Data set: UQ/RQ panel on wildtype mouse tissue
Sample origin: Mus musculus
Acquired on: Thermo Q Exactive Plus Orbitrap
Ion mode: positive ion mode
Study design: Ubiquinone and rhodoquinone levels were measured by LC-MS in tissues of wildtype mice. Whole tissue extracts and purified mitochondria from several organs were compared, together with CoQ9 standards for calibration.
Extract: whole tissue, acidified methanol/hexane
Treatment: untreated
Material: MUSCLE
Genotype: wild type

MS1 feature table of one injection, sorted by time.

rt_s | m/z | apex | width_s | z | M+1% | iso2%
495 | 971.743 | 3.2e4 | 4 | - | - | -
495 | 900.776 | 3.1e4 | 2 | - | - | -
495 | 861.604 | 3.0e4 | 2 | - | - | -
495 | 797.647 | 2.5e4 | 1 | - | - | -
495 | 783.623 | 2.4e4 | 2 | - | - | -
495 | 688.523 | 2.4e4 | 3 | - | - | -
495 | 970.747 | 2.3e4 | 4 | - | - | -
495 | 905.828 | 2.1e4 | 7 | - | - | -
496 | 681.488 | 4.7e4 | 23 | - | - | -
496 | 879.613 | 4.5e4 | 2 | - | - | -
496 | 904.670 | 2.6e4 | 2 | - | - | -
496 | 967.724 | 3.5e4 | 8 | 1 | 67 | -
496 | 928.731 | 5.1e4 | 5 | - | - | -
496 | 872.754 | 4.9e4 | 9 | - | - | -
496 | 757.469 | 4.8e4 | 4 | - | - | -
496 | 605.541 | 4.4e4 | 13 | - | - | -
496 | 701.397 | 4.4e4 | 2 | - | - | -
496 | 845.619 | 3.9e4 | 19 | 1 | 77 | -
496 | 888.759 | 3.9e4 | 1 | - | - | -
496 | 861.618 | 3.7e4 | 2 | - | - | -
496 | 942.743 | 3.6e4 | 2 | - | - | -
496 | 759.584 | 3.5e4 | 1 | - | - | -
496 | 605.411 | 3.5e4 | 20 | - | - | -
496 | 645.447 | 3.4e4 | 2 | - | - | -
496 | 847.631 | 3.3e4 | 7 | 1 | 69 | -
496 | 643.354 | 3.3e4 | 6 | - | - | -
496 | 930.677 | 3.1e4 | 3 | - | - | -
496 | 874.806 | 3.0e4 | 2 | - | - | -
496 | 658.507 | 2.9e4 | 4 | - | - | -
496 | 774.430 | 2.9e4 | 48 | - | - | -
496 | 798.668 | 2.9e4 | 7 | - | - | -
496 | 655.386 | 2.8e4 | 8 | - | - | -
496 | 821.612 | 2.8e4 | 7 | - | - | -
496 | 618.620 | 2.7e4 | 7 | - | - | -
496 | 957.693 | 2.7e4 | 1 | - | - | -
496 | 812.627 | 2.6e4 | 2 | - | - | -
496 | 792.546 | 2.6e4 | 2 | - | - | -
496 | 648.479 | 2.4e4 | 2 | - | - | -
496 | 830.637 | 2.4e4 | 11 | - | - | -
496 | 818.595 | 2.3e4 | 16 | - | - | -
496 | 727.462 | 2.3e4 | 3 | - | - | -
496 | 721.491 | 2.3e4 | 11 | - | - | -
496 | 975.734 | 2.2e4 | 2 | 1 | 70 | -
496 | 877.750 | 2.2e4 | 2 | - | - | -
496 | 789.598 | 2.2e4 | 3 | - | - | -
496 | 631.552 | 2.1e4 | 6 | - | - | -
496 | 623.376 | 2.1e4 | 6 | - | - | -
496 | 949.684 | 5.3e4 | 22 | 1 | 63 | -
496 | 879.603 | 5.2e4 | 2 | - | - | -
496 | 840.682 | 5.1e4 | 26 | - | - | -
496 | 904.856 | 5.0e4 | 3 | - | - | -
496 | 785.584 | 5.0e4 | 1 | 1 | 64 | -
496 | 945.729 | 4.8e4 | 7 | 1 | 80 | -
496 | 837.585 | 4.7e4 | 1 | - | - | -
496 | 814.640 | 4.2e4 | 4 | - | - | -
496 | 843.692 | 4.2e4 | 2 | - | - | -
496 | 802.604 | 4.1e4 | 7 | - | - | -
496 | 827.597 | 3.9e4 | 5 | - | - | -
496 | 747.527 | 3.9e4 | 14 | - | - | -
496 | 770.624 | 3.8e4 | 17 | - | - | -
496 | 901.691 | 3.7e4 | 4 | - | - | -
496 | 683.434 | 3.6e4 | 3 | - | - | -
496 | 902.687 | 3.5e4 | 3 | - | - | -
496 | 611.352 | 3.5e4 | 3 | - | - | -
496 | 815.652 | 3.5e4 | 2 | - | - | -
496 | 969.737 | 3.5e4 | 4 | - | - | -
496 | 639.410 | 3.3e4 | 4 | - | - | -
496 | 783.607 | 3.3e4 | 1 | - | - | -
496 | 965.725 | 3.2e4 | 7 | - | - | -
496 | 629.621 | 3.0e4 | 1 | - | - | -
496 | 771.606 | 2.9e4 | 3 | - | - | -
496 | 691.498 | 2.9e4 | 3 | - | - | -
496 | 970.725 | 2.9e4 | 3 | - | - | -
496 | 648.472 | 2.7e4 | 12 | - | - | -
496 | 643.371 | 2.7e4 | 4 | - | - | -
496 | 604.608 | 2.7e4 | 9 | - | - | -
496 | 880.753 | 2.7e4 | 9 | - | - | -
496 | 853.727 | 2.6e4 | 5 | - | - | -
496 | 729.533 | 2.5e4 | 3 | - | - | -
496 | 777.573 | 2.3e4 | 11 | - | - | -
496 | 794.610 | 2.3e4 | 2 | - | - | -
496 | 666.460 | 2.3e4 | 3 | - | - | -
496 | 608.578 | 2.3e4 | 14 | 1 | 58 | -
496 | 651.456 | 2.2e4 | 2 | - | - | -
496 | 753.502 | 2.2e4 | 2 | - | - | -
496 | 733.548 | 2.2e4 | 11 | - | - | -
496 | 699.412 | 2.2e4 | 7 | - | - | -
496 | 831.624 | 2.1e4 | 2 | - | - | -
496 | 824.683 | 2.1e4 | 3 | - | - | -
497 | 691.485 | 2.1e4 | 2 | - | - | -
497 | 800.570 | 2.8e4 | 4 | - | - | -
497 | 769.611 | 2.5e4 | 3 | - | - | -
497 | 629.611 | 2.2e4 | 2 | - | - | -
497 | 838.620 | 2.6e4 | 4 | - | - | -
497 | 677.476 | 4.5e4 | 8 | - | - | -
497 | 901.711 | 3.6e4 | 2 | - | - | -
497 | 952.720 | 3.5e4 | 5 | - | - | -
497 | 969.723 | 2.7e4 | 1 | - | - | -
497 | 748.537 | 2.4e4 | 7 | - | - | -
497 | 833.594 | 2.4e4 | 6 | - | - | -
